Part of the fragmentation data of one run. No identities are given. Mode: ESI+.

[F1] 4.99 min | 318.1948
m/z | Rel. Int.
---: | ---:
120.0762 | 147
128.0654 | 226
128.1019 | 602
156.0607 | 240
160.0719 | 120
169.1306 | 156
172.1276 | 136
182.1130 | 130
188.0662 | 245
190.0215 | 425
207.0478 | 875
208.0304 | 111
208.0937 | 506
225.0403 | 199
231.1214 | 999
241.1307 | 118
256.2621 | 122
257.0996 | 226
269.1266 | 167
269.1481 | 142
273.1573 | 153
275.1123 | 820
275.1742 | 164
276.1147 | 171
277.1270 | 540
294.1784 | 169
315.1295 | 111
315.1649 | 252

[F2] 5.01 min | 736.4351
m/z | Rel. Int.
---: | ---:
125.0545 | 68
131.0650 | 98
133.0807 | 979
134.0840 | 67
155.0655 | 537
173.0765 | 266
175.0920 | 184
177.1078 | 999
178.1113 | 92
195.1185 | 112
199.0928 | 323
217.1037 | 167
219.1195 | 107
221.1352 | 213
239.1461 | 188
243.1199 | 228
261.1312 | 291
265.1627 | 91
283.1734 | 154
287.1472 | 325
305.1580 | 261
327.2002 | 87
331.1740 | 213
349.1854 | 141
375.2013 | 120
393.2125 | 92
419.2284 | 69
719.4092 | 164

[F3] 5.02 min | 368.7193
m/z | Rel. Int.
---: | ---:
122.0600 | 159
131.0651 | 70
133.0806 | 383
144.0734 | 176
151.0905 | 86
155.0657 | 182
166.0863 | 229
173.0766 | 100
175.0916 | 65
177.1076 | 271
178.0817 | 93
182.0551 | 84
188.0995 | 77
194.1115 | 94
195.1190 | 84
211.1395 | 62
217.1031 | 63
221.1317 | 109
225.1566 | 173
227.1714 | 90
232.0042 | 71
239.1367 | 192
243.1198 | 90
253.1513 | 85
274.1049 | 78
283.1720 | 81
305.1569 | 108
367.1654 | 999

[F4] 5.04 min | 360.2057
m/z | Rel. Int.
---: | ---:
124.0751 | 265
132.0746 | 68
133.0807 | 999
134.0843 | 86
146.0891 | 284
155.0947 | 273
168.1032 | 59
175.0913 | 79
175.1185 | 112
177.1077 | 832
178.1118 | 62
181.0720 | 128
181.1293 | 67
199.1219 | 72
200.0863 | 66
203.1140 | 284
204.1181 | 66
209.0678 | 182
210.0703 | 217
211.1769 | 131
221.1341 | 144
226.1064 | 77
228.0825 | 75
315.1348 | 91
315.1526 | 62
357.1283 | 77
357.1794 | 113
358.1759 | 209

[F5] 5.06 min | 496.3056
m/z | Rel. Int.
---: | ---:
133.0807 | 897
151.0918 | 277
155.0656 | 250
175.0920 | 237
177.1077 | 972
195.1187 | 804
199.0930 | 669
206.1110 | 230
219.1193 | 274
221.1350 | 275
228.1248 | 325
239.1459 | 845
243.1199 | 999
250.1386 | 422
272.1522 | 369
283.1732 | 637
287.1472 | 978
294.1657 | 256
316.1787 | 193
327.2004 | 586
331.1743 | 538
371.2277 | 434
375.2014 | 308
415.2545 | 213
419.2282 | 214
457.2654 | 173
479.2792 | 826
479.7807 | 357

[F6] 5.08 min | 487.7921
m/z | Rel. Int.
---: | ---:
133.0807 | 975
151.0920 | 270
155.0655 | 349
175.0920 | 225
177.1079 | 999
184.0976 | 130
195.1189 | 807
197.1053 | 151
199.0927 | 713
201.1079 | 130
219.1192 | 319
221.1347 | 306
228.1248 | 248
239.1461 | 892
243.1200 | 939
250.1381 | 191
261.1304 | 129
269.1363 | 135
283.1733 | 739
287.1476 | 951
288.1512 | 160
327.2001 | 664
331.1747 | 565
371.2281 | 371
375.2012 | 300
411.2227 | 130
415.2538 | 248
419.2287 | 179

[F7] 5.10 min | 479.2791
m/z | Rel. Int.
---: | ---:
133.0808 | 999
137.0543 | 122
151.0910 | 188
155.0654 | 279
175.0922 | 192
177.1077 | 982
178.1106 | 99
195.1190 | 452
199.0925 | 398
213.1177 | 105
219.1190 | 154
221.1345 | 278
239.1462 | 489
240.1488 | 98
243.1199 | 621
283.1738 | 448
284.1773 | 99
287.1474 | 572
305.1589 | 117
327.1999 | 373
328.2035 | 100
331.1740 | 377
371.2284 | 180
375.2010 | 211
415.2556 | 105
419.2288 | 98
476.2418 | 112
477.2374 | 93

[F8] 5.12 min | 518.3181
m/z | Rel. Int.
---: | ---:
133.0806 | 796
151.0915 | 221
155.0655 | 217
175.0920 | 233
177.1078 | 999
195.1187 | 740
199.0926 | 478
206.1111 | 210
219.1192 | 218
221.1349 | 266
228.1244 | 296
239.1459 | 881
243.1198 | 844
250.1383 | 325
272.1523 | 307
283.1732 | 701
287.1470 | 843
294.1650 | 254
316.1791 | 174
327.2000 | 585
331.1743 | 581
371.2274 | 449
375.2010 | 338
415.2543 | 211
419.2281 | 199
479.2787 | 164
501.2921 | 775
501.7939 | 398

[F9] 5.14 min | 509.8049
m/z | Rel. Int.
---: | ---:
133.0804 | 857
151.0914 | 204
155.0651 | 294
175.0919 | 235
177.1078 | 999
195.1186 | 597
197.1054 | 121
199.0926 | 500
201.1083 | 109
219.1193 | 173
221.1353 | 244
228.1246 | 148
239.1458 | 793
243.1201 | 671
244.1236 | 118
250.1382 | 115
283.1737 | 564
284.1769 | 109
287.1469 | 772
288.1499 | 125
327.2002 | 459
331.1746 | 423
371.2274 | 386
375.2014 | 340
415.2549 | 240
419.2284 | 173
463.2536 | 113
501.2921 | 115

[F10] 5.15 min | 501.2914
m/z | Rel. Int.
---: | ---:
133.0804 | 755
151.0923 | 92
155.0652 | 144
157.0813 | 155
175.0921 | 154
177.1077 | 999
178.1109 | 125
195.1186 | 473
197.1063 | 75
199.0925 | 260
201.1079 | 74
219.1196 | 112
221.1355 | 261
239.1461 | 533
243.1202 | 508
244.1243 | 76
265.1616 | 76
269.1346 | 78
283.1732 | 446
287.1470 | 517
288.1503 | 94
327.0305 | 253
327.2002 | 319
331.1742 | 234
371.2272 | 217
375.2018 | 155
415.2530 | 147
419.2286 | 88

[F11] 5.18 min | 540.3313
m/z | Rel. Int.
---: | ---:
133.0806 | 802
151.0916 | 158
155.0656 | 174
175.0920 | 183
177.1077 | 999
195.1189 | 660
199.0927 | 409
206.1109 | 163
219.1193 | 219
221.1350 | 304
228.1246 | 269
239.1461 | 861
243.1199 | 684
250.1385 | 280
272.1524 | 285
283.1734 | 711
287.1472 | 755
294.1659 | 233
316.1793 | 164
327.2005 | 555
331.1743 | 531
371.2275 | 474
375.2010 | 372
415.2541 | 270
419.2282 | 198
501.2921 | 147
523.3054 | 678
523.8073 | 341

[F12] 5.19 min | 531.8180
m/z | Rel. Int.
---: | ---:
133.0806 | 917
151.0912 | 188
155.0657 | 243
175.0922 | 191
177.1077 | 999
195.1189 | 590
199.0926 | 467
201.1079 | 119
219.1189 | 178
221.1347 | 297
228.1248 | 135
239.1462 | 784
243.1199 | 640
245.1350 | 114
250.1390 | 152
265.1625 | 128
269.1362 | 112
272.1518 | 154
283.1732 | 737
287.1472 | 711
294.1648 | 123
327.2004 | 556
331.1743 | 523
371.2273 | 463
375.2006 | 349
415.2538 | 251
419.2273 | 175
459.2805 | 126

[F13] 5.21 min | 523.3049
m/z | Rel. Int.
---: | ---:
133.0805 | 897
151.0910 | 112
155.0655 | 257
157.0817 | 85
175.0920 | 199
177.1078 | 999
178.1109 | 107
195.1182 | 469
199.0922 | 361
201.1089 | 108
219.1197 | 125
221.1349 | 321
239.1461 | 607
243.1201 | 501
265.1619 | 118
283.1738 | 547
284.1776 | 104
287.1476 | 517
327.2010 | 412
328.2038 | 101
331.1744 | 333
371.2272 | 259
372.2310 | 85
375.2014 | 295
415.2550 | 207
419.2287 | 217
459.2826 | 79
520.2402 | 87

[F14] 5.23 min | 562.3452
m/z | Rel. Int.
---: | ---:
133.0807 | 824
155.0656 | 158
175.0921 | 188
177.1078 | 999
195.1188 | 590
199.0927 | 361
219.1194 | 189
221.1351 | 304
228.1250 | 182
239.1461 | 792
243.1200 | 604
250.1384 | 208
265.1626 | 130
272.1523 | 233
283.1736 | 700
287.1472 | 700
294.1658 | 195
316.1787 | 156
327.2006 | 575
331.1744 | 532
371.2275 | 521
375.2013 | 323
415.2542 | 354
419.2284 | 203
459.2812 | 171
463.2550 | 140
545.3192 | 549
545.8208 | 276

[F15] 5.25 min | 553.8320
m/z | Rel. Int.
---: | ---:
133.0806 | 802
151.0918 | 127
155.0650 | 144
175.0919 | 200
177.1077 | 999
178.1111 | 106
195.1189 | 508
199.0929 | 291
201.1081 | 104
219.1193 | 164
221.1350 | 347
228.1251 | 125
239.1463 | 657
243.1198 | 519
250.1379 | 109
265.1633 | 136
272.1527 | 111
283.1734 | 632
287.1471 | 620
288.1505 | 104
327.2005 | 471
331.1741 | 400
371.2270 | 425
375.2016 | 220
415.2541 | 274
419.2284 | 221
459.2814 | 168
463.2559 | 100

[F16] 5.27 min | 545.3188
m/z | Rel. Int.
---: | ---:
133.0808 | 864
151.0917 | 102
155.0657 | 157
157.0815 | 102
175.0920 | 192
177.1078 | 999
178.1115 | 88
195.1188 | 368
199.0926 | 168
211.1036 | 100
219.1195 | 130
221.1346 | 215
239.1460 | 536
243.1194 | 384
261.1301 | 77
265.1616 | 95
283.1730 | 421
284.1773 | 79
287.1467 | 426
327.2000 | 351
331.1740 | 364
371.2275 | 299
375.1997 | 205
383.1585 | 78
415.2547 | 196
419.2292 | 150
531.3394 | 128
542.2792 | 104

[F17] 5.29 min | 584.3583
m/z | Rel. Int.
---: | ---:
133.0806 | 779
155.0656 | 142
175.0920 | 208
177.1078 | 999
195.1187 | 500
199.0926 | 275
219.1192 | 196
221.1351 | 371
228.1251 | 151
239.1460 | 718
243.1199 | 511
250.1383 | 171
265.1624 | 164
272.1520 | 173
283.1736 | 710
287.1473 | 575
294.1656 | 145
316.1794 | 120
327.2006 | 544
331.1742 | 494
371.2274 | 495
375.2012 | 327
415.2544 | 362
419.2282 | 218
459.2812 | 207
463.2551 | 159
567.3322 | 376
567.8341 | 188

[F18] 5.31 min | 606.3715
m/z | Rel. Int.
---: | ---:
133.0806 | 771
155.0654 | 127
175.0920 | 167
177.1078 | 999
195.1187 | 407
199.0925 | 281
219.1194 | 171
221.1350 | 340
228.1247 | 173
239.1461 | 687
243.1199 | 468
250.1386 | 190
265.1626 | 157
272.1523 | 220
283.1734 | 664
287.1470 | 587
294.1654 | 187
316.1791 | 151
327.2005 | 513
331.1742 | 481
371.2273 | 415
375.2010 | 352
415.2544 | 334
419.2283 | 209
459.2811 | 204
463.2552 | 157
589.3453 | 441
589.8471 | 250

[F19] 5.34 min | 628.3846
m/z | Rel. Int.
---: | ---:
133.0807 | 798
175.0921 | 193
177.1079 | 999
195.1189 | 395
199.0927 | 247
219.1192 | 172
221.1352 | 353
228.1248 | 148
239.1462 | 637
243.1201 | 426
250.1385 | 205
265.1626 | 168
272.1527 | 207
283.1736 | 678
287.1475 | 536
294.1659 | 196
316.1792 | 147
327.2006 | 531
331.1745 | 452
338.1928 | 126
371.2276 | 398
375.2015 | 367
415.2546 | 361
419.2286 | 228
459.2818 | 225
463.2555 | 167
611.3592 | 377
611.8608 | 247

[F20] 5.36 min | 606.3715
m/z | Rel. Int.
---: | ---:
133.0806 | 795
155.0651 | 123
175.0918 | 165
177.1077 | 999
195.1188 | 353
199.0925 | 216
219.1192 | 149
221.1348 | 318
239.1461 | 571
243.1199 | 360
250.1390 | 94
265.1622 | 141
272.1516 | 118
283.1736 | 569
287.1470 | 418
309.1894 | 98
327.2005 | 496
331.1740 | 377
371.2275 | 398
375.2009 | 285
415.2542 | 335
419.2278 | 206
459.2812 | 204
463.2541 | 161
503.3074 | 104
507.2824 | 98
589.3451 | 177
589.8465 | 128

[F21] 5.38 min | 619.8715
m/z | Rel. Int.
---: | ---:
133.0805 | 725
155.0655 | 111
175.0923 | 152
177.1077 | 999
178.1114 | 101
195.1188 | 329
199.0931 | 228
219.1189 | 186
221.1351 | 333
239.1460 | 575
243.1199 | 415
250.1385 | 92
254.1411 | 92
265.1626 | 150
283.1735 | 555
287.1471 | 413
309.1895 | 88
327.2003 | 464
328.2038 | 95
331.1744 | 351
371.2274 | 428
375.2013 | 284
415.2539 | 316
419.2279 | 206
459.2812 | 226
463.2538 | 170
503.3080 | 120
507.2812 | 110

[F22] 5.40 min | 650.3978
m/z | Rel. Int.
---: | ---:
133.0805 | 716
175.0920 | 165
177.1077 | 999
195.1186 | 331
199.0925 | 216
219.1193 | 172
221.1349 | 359
228.1247 | 129
239.1459 | 597
243.1198 | 374
250.1385 | 141
265.1624 | 209
272.1522 | 152
283.1734 | 663
287.1470 | 454
294.1656 | 145
327.2003 | 537
331.1740 | 422
371.2274 | 422
375.2011 | 343
415.2541 | 342
419.2280 | 250
459.2812 | 263
463.2550 | 176
503.3077 | 142
507.2813 | 108
633.3712 | 237
633.8740 | 154

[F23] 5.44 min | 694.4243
m/z | Rel. Int.
---: | ---:
133.0806 | 707
175.0921 | 171
177.1077 | 999
195.1187 | 227
199.0929 | 173
219.1196 | 152
221.1350 | 394
228.1249 | 138
239.1460 | 427
243.1198 | 264
250.1383 | 161
265.1627 | 164
272.1521 | 165
283.1734 | 524
287.1471 | 353
294.1658 | 151
316.1796 | 119
327.2002 | 479
331.1742 | 336
371.2274 | 333
375.2014 | 310
415.2545 | 246
419.2280 | 249
459.2814 | 203
463.2551 | 171
503.3080 | 115
677.3983 | 230
677.9001 | 121

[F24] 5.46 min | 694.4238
m/z | Rel. Int.
---: | ---:
133.0806 | 725
175.0919 | 168
177.1077 | 999
195.1185 | 243
199.0924 | 191
219.1192 | 155
221.1348 | 376
239.1458 | 456
243.1197 | 289
250.1383 | 149
265.1626 | 202
272.1525 | 129
283.1732 | 567
287.1471 | 391
294.1653 | 135
309.1892 | 123
316.1790 | 120
327.2003 | 509
331.1740 | 358
371.2271 | 373
375.2009 | 313
415.2540 | 306
419.2281 | 254
459.2812 | 246
463.2548 | 165
503.3078 | 155
677.3978 | 203
677.9001 | 145

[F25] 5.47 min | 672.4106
m/z | Rel. Int.
---: | ---:
133.0805 | 711
155.0652 | 74
175.0920 | 160
177.1077 | 999
195.1186 | 191
199.0923 | 212
219.1190 | 141
221.1351 | 340
239.1457 | 430
243.1198 | 258
250.1386 | 83
265.1625 | 198
272.1521 | 87
283.1733 | 466
287.1468 | 303
294.1654 | 94
309.1893 | 107
327.2002 | 464
331.1743 | 316
371.2271 | 345
375.2010 | 280
415.2542 | 273
419.2283 | 199
459.2812 | 223
463.2546 | 147
503.3076 | 161
507.2809 | 129
655.3853 | 113

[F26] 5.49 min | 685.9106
m/z | Rel. Int.
---: | ---:
133.0806 | 776
155.0659 | 108
175.0919 | 229
177.1077 | 999
195.1187 | 273
199.0932 | 124
201.1082 | 93
219.1192 | 125
221.1353 | 449
239.1460 | 476
240.1496 | 88
243.1198 | 287
245.1357 | 97
265.1622 | 153
283.1738 | 581
287.1477 | 343
309.1899 | 103
327.2006 | 413
331.1746 | 363
371.2278 | 286
372.2311 | 87
375.2014 | 288
415.2543 | 279
419.2291 | 218
459.2815 | 228
463.2561 | 156
503.3093 | 162
547.3347 | 88

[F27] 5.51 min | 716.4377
m/z | Rel. Int.
---: | ---:
133.0807 | 690
155.0654 | 87
175.0923 | 173
177.1079 | 999
195.1187 | 178
199.0927 | 143
219.1196 | 128
221.1352 | 328
239.1459 | 408
243.1200 | 244
250.1382 | 97
265.1629 | 209
272.1524 | 84
283.1735 | 529
287.1472 | 303
309.1896 | 127
327.2004 | 474
331.1745 | 298
371.2272 | 404
375.2010 | 265
415.2545 | 270
419.2279 | 239
459.2810 | 214
463.2552 | 158
503.3089 | 148
507.2823 | 126
547.3340 | 91
699.4117 | 126

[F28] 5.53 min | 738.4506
m/z | Rel. Int.
---: | ---:
133.0807 | 745
175.0923 | 169
177.1077 | 999
195.1188 | 223
199.0924 | 160
219.1193 | 160
221.1353 | 379
239.1464 | 421
243.1200 | 252
250.1384 | 99
265.1627 | 217
283.1735 | 568
287.1473 | 342
294.1660 | 110
309.1894 | 146
316.1792 | 97
327.2005 | 483
331.1743 | 324
371.2272 | 378
375.2011 | 304
415.2549 | 285
419.2279 | 265
459.2816 | 216
463.2556 | 208
503.3082 | 195
507.2818 | 131
547.3348 | 96
721.4246 | 133

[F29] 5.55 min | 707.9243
m/z | Rel. Int.
---: | ---:
133.0804 | 492
175.0914 | 172
177.1078 | 999
195.1185 | 226
199.0927 | 107
219.1193 | 101
221.1352 | 258
239.1459 | 434
243.1201 | 151
265.1626 | 172
283.1736 | 367
284.1777 | 82
287.1478 | 245
309.1886 | 98
327.2003 | 443
331.1748 | 187
353.2143 | 76
371.2287 | 314
375.2014 | 144
388.2523 | 83
415.2536 | 210
419.2287 | 180
459.2819 | 227
463.2545 | 126
503.3086 | 120
507.2835 | 79
520.3364 | 73
551.3094 | 70

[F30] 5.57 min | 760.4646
m/z | Rel. Int.
---: | ---:
133.0806 | 775
175.0924 | 203
177.1076 | 999
195.1185 | 136
199.0925 | 140
219.1193 | 155
221.1348 | 479
239.1461 | 325
243.1202 | 236
263.1462 | 111
265.1623 | 259
272.1525 | 119
283.1737 | 548
287.1475 | 297
309.1897 | 125
327.2004 | 498
331.1743 | 250
371.2276 | 386
372.2310 | 98
375.2014 | 277
415.2545 | 308
419.2279 | 271
459.2818 | 256
463.2541 | 198
503.3085 | 183
507.2821 | 145
520.3327 | 101
547.3359 | 105

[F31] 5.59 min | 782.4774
m/z | Rel. Int.
---: | ---:
133.0804 | 606
175.0918 | 164
177.1077 | 999
178.1117 | 91
195.1185 | 132
199.0926 | 132
219.1189 | 168
221.1351 | 397
239.1460 | 304
243.1200 | 196
265.1631 | 195
283.1737 | 392
287.1466 | 293
309.1887 | 154
327.2005 | 433
331.1742 | 257
371.2276 | 396
375.2014 | 238
388.2549 | 100
415.2539 | 272
419.2275 | 218
432.2825 | 87
459.2804 | 215
463.2543 | 154
476.3090 | 103
503.3079 | 130
507.2811 | 133
551.3078 | 102

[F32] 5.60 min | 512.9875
m/z | Rel. Int.
---: | ---:
133.0810 | 562
175.0929 | 135
177.1080 | 999
195.1189 | 219
199.0915 | 146
199.1213 | 141
215.9740 | 163
221.1350 | 410
239.1459 | 472
243.1198 | 189
265.1618 | 182
276.1539 | 143
283.1734 | 425
287.1472 | 222
309.1891 | 131
316.1780 | 127
327.2001 | 448
327.2281 | 127
331.1735 | 211
371.2264 | 470
375.2010 | 144
415.2540 | 510
419.2282 | 119
459.2812 | 420
495.9587 | 293
496.2953 | 202
501.9693 | 116
503.3083 | 295

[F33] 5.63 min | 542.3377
m/z | Rel. Int.
---: | ---:
133.0806 | 611
175.0916 | 123
177.1079 | 999
195.1192 | 175
219.1196 | 134
221.1353 | 487
239.1461 | 328
243.1201 | 153
245.1353 | 120
265.1635 | 221
283.1727 | 421
287.1466 | 165
309.1890 | 108
327.2007 | 330
331.1742 | 156
353.2169 | 107
371.2278 | 378
375.2022 | 147
415.2546 | 422
419.2298 | 161
459.2820 | 326
463.2548 | 130
503.3081 | 264
525.3120 | 380
525.6464 | 334
525.9837 | 160
530.9871 | 277
531.3212 | 226

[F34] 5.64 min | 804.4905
m/z | Rel. Int.
---: | ---:
133.0805 | 888
175.0922 | 239
177.1078 | 999
178.1118 | 109
195.1191 | 159
199.0931 | 205
219.1191 | 164
221.1353 | 532
239.1466 | 330
243.1200 | 228
265.1633 | 259
283.1730 | 444
287.1473 | 346
309.1899 | 142
327.2014 | 413
331.1739 | 270
344.2264 | 117
371.2277 | 395
375.2011 | 215
415.2552 | 295
419.2272 | 262
432.2814 | 153
459.2810 | 268
463.2542 | 181
464.2573 | 109
507.2788 | 126
547.3354 | 115
591.3633 | 128

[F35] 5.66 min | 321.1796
m/z | Rel. Int.
---: | ---:
126.0863 | 77
144.0769 | 110
154.1183 | 303
162.0267 | 63
162.0874 | 143
170.0202 | 56
171.1446 | 128
174.1127 | 59
174.1251 | 82
177.0994 | 93
179.1163 | 71
180.9403 | 583
181.9405 | 206
184.9812 | 54
188.0670 | 59
196.9347 | 394
198.9505 | 999
199.9527 | 67
201.0417 | 71
214.9454 | 204
216.9622 | 451
220.1285 | 63
227.0506 | 69
232.9572 | 244
259.0568 | 64
261.1241 | 65
279.0895 | 93
290.1144 | 65

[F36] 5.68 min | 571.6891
m/z | Rel. Int.
---: | ---:
133.0809 | 911
175.0925 | 228
177.1078 | 999
195.1191 | 317
199.1210 | 173
219.1191 | 221
221.1350 | 815
239.1459 | 490
243.1207 | 235
265.1613 | 238
283.1730 | 757
327.1997 | 535
331.1750 | 247
343.2008 | 172
371.2269 | 602
375.2010 | 235
415.2549 | 729
459.2816 | 479
463.2532 | 176
476.3074 | 206
503.3082 | 399
547.3348 | 235
554.6647 | 204
554.9974 | 348
555.3331 | 181
560.3373 | 385
560.6714 | 219
564.3628 | 168

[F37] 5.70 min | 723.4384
m/z | Rel. Int.
---: | ---:
133.0806 | 839
155.0653 | 130
175.0929 | 198
177.1081 | 999
178.1098 | 141
195.1194 | 271
199.0924 | 180
219.1190 | 330
221.1346 | 464
239.1460 | 568
243.1196 | 271
265.1626 | 289
283.1736 | 642
284.1755 | 157
287.1470 | 357
309.1902 | 188
327.2007 | 787
328.2034 | 134
331.1741 | 310
371.2271 | 496
375.2018 | 270
388.2551 | 159
415.2541 | 428
419.2281 | 230
459.2824 | 358
463.2558 | 198
503.3090 | 206
547.3332 | 135

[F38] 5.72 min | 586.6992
m/z | Rel. Int.
---: | ---:
133.0808 | 548
175.0926 | 169
177.1075 | 999
199.1218 | 191
219.1193 | 113
221.1341 | 292
239.1456 | 361
263.1453 | 154
265.1628 | 198
283.1729 | 397
287.1468 | 155
309.1883 | 130
316.1794 | 135
327.2000 | 281
328.2023 | 124
331.1754 | 235
371.2276 | 353
415.2556 | 310
419.2288 | 115
459.2814 | 264
463.2543 | 103
503.3085 | 190
547.3313 | 168
567.3324 | 296
569.3366 | 140
575.3492 | 144
583.2853 | 107
584.2200 | 121

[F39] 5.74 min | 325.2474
m/z | Rel. Int.
---: | ---:
136.1078 | 42
137.0910 | 53
138.0867 | 101
154.1178 | 999
155.1216 | 149
162.0864 | 68
164.0659 | 75
170.0608 | 43
171.1448 | 150
180.9396 | 380
181.9398 | 55
193.1298 | 49
196.9348 | 138
198.9507 | 465
199.9515 | 71
200.9474 | 106
208.1297 | 41
214.9461 | 130
216.9607 | 288
237.1385 | 81
279.0920 | 53
323.1743 | 60

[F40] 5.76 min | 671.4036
m/z | Rel. Int.
---: | ---:
133.0807 | 379
175.0934 | 201
177.1078 | 999
178.1098 | 101
197.0764 | 119
199.0935 | 117
201.1086 | 102
219.1188 | 161
221.1350 | 330
239.1448 | 199
241.1318 | 106
243.1198 | 158
265.1642 | 132
283.1752 | 221
287.1480 | 302
327.2005 | 233
329.1505 | 147
331.1729 | 252
371.2269 | 173
375.2018 | 175
415.2522 | 230
419.2280 | 263
432.2813 | 130
459.2834 | 190
503.3071 | 157
510.1881 | 111
551.3071 | 122
618.9056 | 177

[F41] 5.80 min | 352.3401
m/z | Rel. Int.
---: | ---:
120.0758 | 143
140.1017 | 157
140.1382 | 196
147.0395 | 150
154.1184 | 188
162.0861 | 848
170.0215 | 156
179.1119 | 146
186.1436 | 143
193.0945 | 151
194.1138 | 294
197.1244 | 999
197.1611 | 148
208.0953 | 224
208.1267 | 150
209.1258 | 191
211.1406 | 282
221.1238 | 173
222.0949 | 166
223.1404 | 170
239.1158 | 151
240.1199 | 392
242.1023 | 153
243.1105 | 282
245.0920 | 157
250.1523 | 207
305.1965 | 156
349.1672 | 200

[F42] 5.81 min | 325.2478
m/z | Rel. Int.
---: | ---:
131.0426 | 95
154.1178 | 999
166.1200 | 97
170.0544 | 109
170.0773 | 105
171.1087 | 125
171.1434 | 231
179.1114 | 83
180.0830 | 89
180.9389 | 205
181.9382 | 85
191.0789 | 132
195.0878 | 109
196.9361 | 132
198.9505 | 224
216.9622 | 115
221.0887 | 83
221.1271 | 101
222.1472 | 127
231.1451 | 137
238.1436 | 84
239.1727 | 169
255.1478 | 202
279.0903 | 170
282.1331 | 148
283.1403 | 165
284.1485 | 90
323.1734 | 443

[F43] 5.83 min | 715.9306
m/z | Rel. Int.
---: | ---:
133.0807 | 326
177.1077 | 999
194.1102 | 363
195.1188 | 271
239.1443 | 750
265.1628 | 304
283.1766 | 299
287.1465 | 281
327.2035 | 377
331.1737 | 313
371.2271 | 488
372.2320 | 303
375.2007 | 357
385.1848 | 227
388.2522 | 256
415.2550 | 424
419.2277 | 350
459.2772 | 318
463.2530 | 217
697.2841 | 235
699.4066 | 454
707.9222 | 336
708.4290 | 397
708.9304 | 441
712.2674 | 284
713.3442 | 259
714.2421 | 242
714.3296 | 256

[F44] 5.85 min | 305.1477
m/z | Rel. Int.
---: | ---:
130.0600 | 602
132.0390 | 401
148.0717 | 126
157.0711 | 546
158.0544 | 999
158.0791 | 111
170.0204 | 126
172.1076 | 281
173.0690 | 139
174.0505 | 212
175.0818 | 111
176.9255 | 100
185.0670 | 114
186.0748 | 101
186.1228 | 171
194.9368 | 119
198.1228 | 309
200.0675 | 193
200.1017 | 133
203.0471 | 108
203.0774 | 132
204.9306 | 148
219.0728 | 153
220.0766 | 116
222.0507 | 106
226.1197 | 209
242.1135 | 109
243.1471 | 181

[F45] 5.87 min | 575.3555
m/z | Rel. Int.
---: | ---:
133.0815 | 991
177.1081 | 914
228.1238 | 477
250.1385 | 443
283.1747 | 463
294.1662 | 528
295.1666 | 378
316.1794 | 437
327.1980 | 565
338.1894 | 551
340.2579 | 508
341.2427 | 999
371.2286 | 610
390.7355 | 335
434.7584 | 604
440.1438 | 400
503.3079 | 321
535.2806 | 329
541.2209 | 321
554.2228 | 443
558.2673 | 409
559.3332 | 332
567.3353 | 616
572.2682 | 394
572.3294 | 369
573.2128 | 332
573.2625 | 392
573.3077 | 443

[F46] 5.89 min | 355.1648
m/z | Rel. Int.
---: | ---:
127.0881 | 72
129.1032 | 42
143.1194 | 54
162.0864 | 195
171.1472 | 60
172.1289 | 43
185.1686 | 62
199.1817 | 62
208.0945 | 42
213.1988 | 54
240.1200 | 62
241.2310 | 67
245.2269 | 53
259.2434 | 60
269.1846 | 104
307.0738 | 52
309.2963 | 131
311.1946 | 103
311.3114 | 999
312.3142 | 314
315.1888 | 41
329.3221 | 992
330.3251 | 357
331.3221 | 50
337.2461 | 41
352.3386 | 478
353.3415 | 128
355.1628 | 67

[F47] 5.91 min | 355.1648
m/z | Rel. Int.
---: | ---:
127.0887 | 70
143.1195 | 44
162.0874 | 154
171.1513 | 60
199.1832 | 54
213.2006 | 62
227.2151 | 55
240.1192 | 82
241.2318 | 67
245.2254 | 40
251.2716 | 47
307.0718 | 52
309.2971 | 75
311.1958 | 59
311.3111 | 931
312.3144 | 302
313.3104 | 44
329.3224 | 999
330.3250 | 250
331.3249 | 52
352.3388 | 375
353.3413 | 143
355.1650 | 65

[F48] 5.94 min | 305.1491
m/z | Rel. Int.
---: | ---:
157.0716 | 48
158.0546 | 82
158.1125 | 72
159.0588 | 59
174.0858 | 91
175.0825 | 193
176.9262 | 42
181.9528 | 49
194.9362 | 102
204.9333 | 83
217.9530 | 100
219.0731 | 785
220.0760 | 141
233.1878 | 45
243.1484 | 62
251.1964 | 58
257.0902 | 99
257.1636 | 195
258.1472 | 99
262.0284 | 89
264.0273 | 68
272.8769 | 70
285.1411 | 45
287.1386 | 88
303.1689 | 999
303.2018 | 42
303.2794 | 69
305.1508 | 83

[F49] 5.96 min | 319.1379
m/z | Rel. Int.
---: | ---:
126.0863 | 127
129.0645 | 82
146.0541 | 108
154.0185 | 94
156.1032 | 96
160.0456 | 999
164.0913 | 78
171.0887 | 83
178.0571 | 215
178.1183 | 112
187.0573 | 171
187.0822 | 96
188.0418 | 613
189.0444 | 252
194.1113 | 134
205.0676 | 802
206.0532 | 220
206.0733 | 82
211.0601 | 84
213.1075 | 113
220.0932 | 102
223.0593 | 105
228.1100 | 113
241.0473 | 80
255.1225 | 128
256.1252 | 81
256.2622 | 299
292.2003 | 110

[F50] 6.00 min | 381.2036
m/z | Rel. Int.
---: | ---:
172.1282 | 21
186.1456 | 26
194.1129 | 43
195.1190 | 39
200.1615 | 62
212.1611 | 47
215.1240 | 47
253.1490 | 22
254.1698 | 21
256.1886 | 108
269.1841 | 22
274.9142 | 62
292.9232 | 25
294.0044 | 26
321.1439 | 34
329.9814 | 38
333.1818 | 38
344.9953 | 43
347.1742 | 27
361.0234 | 24
363.1912 | 115
364.1936 | 24
367.2667 | 50
374.1705 | 27
378.2146 | 30
379.1516 | 30
379.2010 | 62
381.2017 | 999

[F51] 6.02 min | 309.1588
m/z | Rel. Int.
---: | ---:
120.0769 | 30
138.1216 | 33
150.0498 | 21
158.0547 | 28
164.8678 | 44
166.0806 | 27
173.0660 | 24
181.9528 | 21
194.0795 | 96
194.1129 | 21
195.0880 | 529
196.0893 | 96
196.1087 | 21
207.0878 | 206
208.0943 | 41
219.0723 | 46
221.1030 | 44
226.1556 | 66
238.8856 | 24
252.0866 | 39
253.0945 | 46
295.1058 | 31
309.1583 | 999

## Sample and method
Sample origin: Aspergillus oryzae
Mass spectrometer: impact II
Strain: RIB40
Medium: EG:JM
Study: Aspergillus oryzae RIB40 in different media
